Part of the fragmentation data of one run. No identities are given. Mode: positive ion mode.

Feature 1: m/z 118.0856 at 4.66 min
strong (>30%): 118.0861
medium (5-30%): 107.0193

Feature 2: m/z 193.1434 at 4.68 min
strong (>30%): 83.0718 82.0678
medium (5-30%): 156.9521 138.1299 108.0829 101.0862 91.0547

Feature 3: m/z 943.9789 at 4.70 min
strong (>30%): 943.9912
medium (5-30%): 888.8382 872.1446 859.6859 824.3220 799.3278 748.4002 672.7889 631.3134 622.7661 610.9449 538.7711 504.0606 444.1255 355.2400 302.1056 294.1524 261.1395 260.1139 205.0820

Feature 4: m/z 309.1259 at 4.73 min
strong (>30%): 307.1977 303.1967 289.1460 267.1562 211.0886 125.1067

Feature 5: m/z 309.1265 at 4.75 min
strong (>30%): 309.1306
medium (5-30%): 307.2145 275.2066
weak (<5%): 248.8518

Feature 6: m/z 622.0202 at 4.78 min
strong (>30%): 622.0261
medium (5-30%): 557.8561 539.9988 500.2575 498.9756 478.9793 478.0078 475.9897 455.9920 413.9834 413.9469 394.9641 393.9650 373.9581 351.9589 332.9336 331.9494 331.2207 329.9533 314.9420 290.9330 289.9356 275.0780 274.9327 267.9214 254.9236 248.9243 247.9355 246.9050 229.9215 227.9268 209.0189 207.9837 193.0625 185.9433 170.9688

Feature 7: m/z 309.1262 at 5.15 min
strong (>30%): 309.1284
medium (5-30%): 307.2106 293.2782 288.9460 285.1300 264.0112 251.1223 245.0685 240.1859 228.9352 105.0343

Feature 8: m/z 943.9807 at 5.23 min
strong (>30%): 943.9921
medium (5-30%): 895.5232 873.9559 864.5323 860.7303 834.7889 828.5977 812.8401 782.8537 683.8774 680.7874 614.3157 598.9487 584.2142 532.7136 529.1023 478.8314 433.9478 419.0192 339.0628 158.9669

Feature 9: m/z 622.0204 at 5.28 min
strong (>30%): 622.0273
medium (5-30%): 604.9884 567.9492 558.0168 525.9969 521.1212 494.0108 492.1181 485.1013 477.4209 455.9969 455.9629 455.9119 434.9734 428.9965 395.9706 393.9956 391.9664 376.9570 352.9427 336.9322 331.9534 329.9574 298.8674 288.0060 287.9468 272.9324 269.9368 263.9791 254.9303 247.9579 229.9037 227.9572 206.9656
weak (<5%): 518.0162 227.9332

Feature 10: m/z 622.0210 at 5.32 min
strong (>30%): 620.2933 602.0236 558.0074 540.0032 477.9924 475.9947 474.8006 464.8723 458.9743 413.9741 408.9787 397.0611 370.9569 365.7588 354.9434 335.1834 331.9972 331.9447 322.1577 312.9276 292.9205 289.9458 287.9417 286.9288 270.9258 269.9335 268.9789 267.9402 247.9547 247.9265 247.9014 245.9268 243.9383 225.9321 176.9734
medium (5-30%): 232.9119

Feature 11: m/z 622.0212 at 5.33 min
strong (>30%): 622.0270
medium (5-30%): 619.1224 595.5317 540.0042 524.9827 521.0159 482.8749 477.9904 475.9903 474.7652 414.1130 413.9782 393.9674 383.1448 373.9696 371.9543 356.9793 352.9309 336.9427 334.9278 331.9532 329.9823 326.2415 309.9926 292.9406 289.9996 289.9623 287.9616 286.0925 262.0377 234.0589 229.9547 228.9020 227.9268 208.9555 83.0195

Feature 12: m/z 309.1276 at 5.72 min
strong (>30%): 309.1304
medium (5-30%): 307.1172 291.1913 263.9335 223.1150 151.0997 113.0623

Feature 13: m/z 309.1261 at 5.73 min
strong (>30%): 307.2221 306.7720 301.9081 294.9622 286.9794 265.0154 261.1973 156.0055 91.9634

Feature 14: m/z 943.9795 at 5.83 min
strong (>30%): 928.9843 901.1173 844.9825 825.6436 765.2139 677.0004 551.0391 399.1992 206.9228
medium (5-30%): 216.9299

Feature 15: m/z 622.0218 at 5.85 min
strong (>30%): 622.0274
medium (5-30%): 595.6788 558.0111 540.0180 499.9913 491.2661 488.9030 461.0205 427.9538 424.8162 417.2402 415.9801 413.9963 393.9642 371.9666 351.9558 348.7910 347.0563 334.9212 330.0118 327.9565 311.9546 291.9348 291.9218 287.9385 274.9299 270.9194 269.9481 265.9437 243.9385 236.9903 228.9507 228.9235 227.9213
weak (<5%): 327.2429

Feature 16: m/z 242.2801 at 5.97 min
strong (>30%): 242.2840
medium (5-30%): 227.9661 178.9659 126.9825

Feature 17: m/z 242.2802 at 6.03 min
strong (>30%): 242.2849
medium (5-30%): 242.5188 242.3452 241.0727

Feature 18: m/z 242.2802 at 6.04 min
strong (>30%): 242.2826
medium (5-30%): 226.1834 225.0228 113.1321 112.9564 111.1204

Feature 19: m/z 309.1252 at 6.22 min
strong (>30%): 307.2538 307.2049 275.1974 270.0089 261.9802 250.1768 225.0501

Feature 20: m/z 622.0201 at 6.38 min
strong (>30%): 611.6185 582.9199 558.2325 541.0052 539.9890 503.1347 477.9855 476.0076 455.9836 436.9022 431.9958 429.9782 415.9794 413.9672 410.8249 396.9852 393.9753 329.9462 323.0051 269.9413 269.9184 249.9276 245.9404 226.9088
medium (5-30%): 188.0102

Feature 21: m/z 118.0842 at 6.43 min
strong (>30%): 118.0844
medium (5-30%): 100.3505

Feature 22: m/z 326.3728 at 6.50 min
strong (>30%): 326.3752 186.2267
medium (5-30%): 307.2078 284.2664 248.8929 219.2233 204.8934 149.9415
weak (<5%): 113.0262

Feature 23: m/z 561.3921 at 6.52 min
strong (>30%): 561.3938
medium (5-30%): 508.9947 506.8314 445.7759 413.8985 386.1017 325.2712 313.2128 309.1168 307.1870 244.8784 159.1603
weak (<5%): 220.9725

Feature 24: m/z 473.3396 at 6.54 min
strong (>30%): 473.3407
medium (5-30%): 471.2444 437.3563 409.8448 395.8951 390.0445 382.1907 381.7820 301.2682 198.0924 195.9679

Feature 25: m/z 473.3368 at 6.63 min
strong (>30%): 471.3785 470.8339 470.4926 457.8571 452.3427 359.8791 333.1084 277.2029 241.0975 127.0207
medium (5-30%): 324.0693

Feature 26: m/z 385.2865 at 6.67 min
strong (>30%): 385.2897
medium (5-30%): 368.9651 339.1144 304.8601 194.9379
weak (<5%): 366.3113 228.8089

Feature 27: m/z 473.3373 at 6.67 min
strong (>30%): 466.0325 455.8524 410.7810 391.8679 376.7637 278.9099 264.8664 200.9449
medium (5-30%): 386.7362

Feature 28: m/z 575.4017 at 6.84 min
strong (>30%): 572.4609 571.4702 513.7226 301.7623 279.2020 131.0743

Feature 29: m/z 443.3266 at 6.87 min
strong (>30%): 441.5021 418.8770 397.0056 346.7817 342.7401 311.0318 276.9644 248.7990
medium (5-30%): 164.0362

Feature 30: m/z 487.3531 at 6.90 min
strong (>30%): 487.3567
medium (5-30%): 442.7747 439.7961 323.0733 266.1545 211.9400
weak (<5%): 269.3219

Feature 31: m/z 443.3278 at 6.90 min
strong (>30%): 427.3973 406.2404 403.2076 398.8247 397.6921 385.2843 383.2387 375.7706 306.8905 258.8754 190.9984 186.8679 176.9707
medium (5-30%): 381.3813

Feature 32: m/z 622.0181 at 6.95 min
strong (>30%): 620.4525 619.4384 553.0651 540.1912 539.9968 525.4858 495.6945 484.1677 477.9837 475.9873 456.0057 415.9720 413.9882 394.9491 393.9700 371.9628 351.9596 350.9628 333.9597 331.9575 321.9328 290.9302 287.9588 274.9366 270.9195 267.8926 254.9113 249.9313 248.9908 247.8984 246.9586 233.9314 204.0879 123.0792
medium (5-30%): 341.0169 270.1333

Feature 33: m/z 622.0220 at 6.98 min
strong (>30%): 619.3598 584.5841 579.0695 559.0133 558.0109 540.0041 519.9932 506.0912 494.0008 478.7043 477.9900 457.9798 455.9959 428.7976 415.9608 413.9925 393.9710 373.2495 371.9617 336.9460 312.9340 312.2087 311.2523 309.9748 307.9655 268.9392 244.9185 226.9776 225.9526 210.9146 109.0996
medium (5-30%): 98.0438

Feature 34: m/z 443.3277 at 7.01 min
strong (>30%): 443.3309
medium (5-30%): 441.2978 420.7080 402.9790 384.1002 378.1092 346.1210 344.1010 288.8035 280.8950 273.9526 257.8282 243.2478 240.8837 197.9295 175.1182

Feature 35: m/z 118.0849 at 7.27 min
strong (>30%): 118.0856
medium (5-30%): 106.5211 95.0345

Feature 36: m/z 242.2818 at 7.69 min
strong (>30%): 242.2834
medium (5-30%): 185.6255

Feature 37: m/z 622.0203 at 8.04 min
strong (>30%): 622.0227 436.9473
medium (5-30%): 620.2470 601.4895 599.0109 597.7833 541.0090 539.9951 478.9743 477.9941 440.1502 414.9599 397.7548 351.9584 349.9811 340.7989 315.9568 311.9669 291.9355 281.8402 250.9799 204.9758

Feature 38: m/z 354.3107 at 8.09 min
strong (>30%): 349.3153 332.3052 331.3008
medium (5-30%): 352.3549 351.9624 351.8722 351.8355 333.9189 333.2961 329.2951 314.2868 313.8684 313.2930 311.3087 310.9047 295.2782 282.2819 271.9129 266.8401 247.2116 233.0757 167.1098 153.0914 149.1013 149.0843 147.0922 135.0859 131.0891 121.0751 118.0758 117.9568 117.0715 115.9646 99.0620 97.1036 95.0145

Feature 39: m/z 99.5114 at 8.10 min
strong (>30%): 99.5142 90.5025 88.0078

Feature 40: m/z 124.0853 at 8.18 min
strong (>30%): 124.0853
medium (5-30%): 124.0373

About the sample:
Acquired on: maXis
Method: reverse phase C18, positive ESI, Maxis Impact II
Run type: blank
Data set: Lululemon clothes study
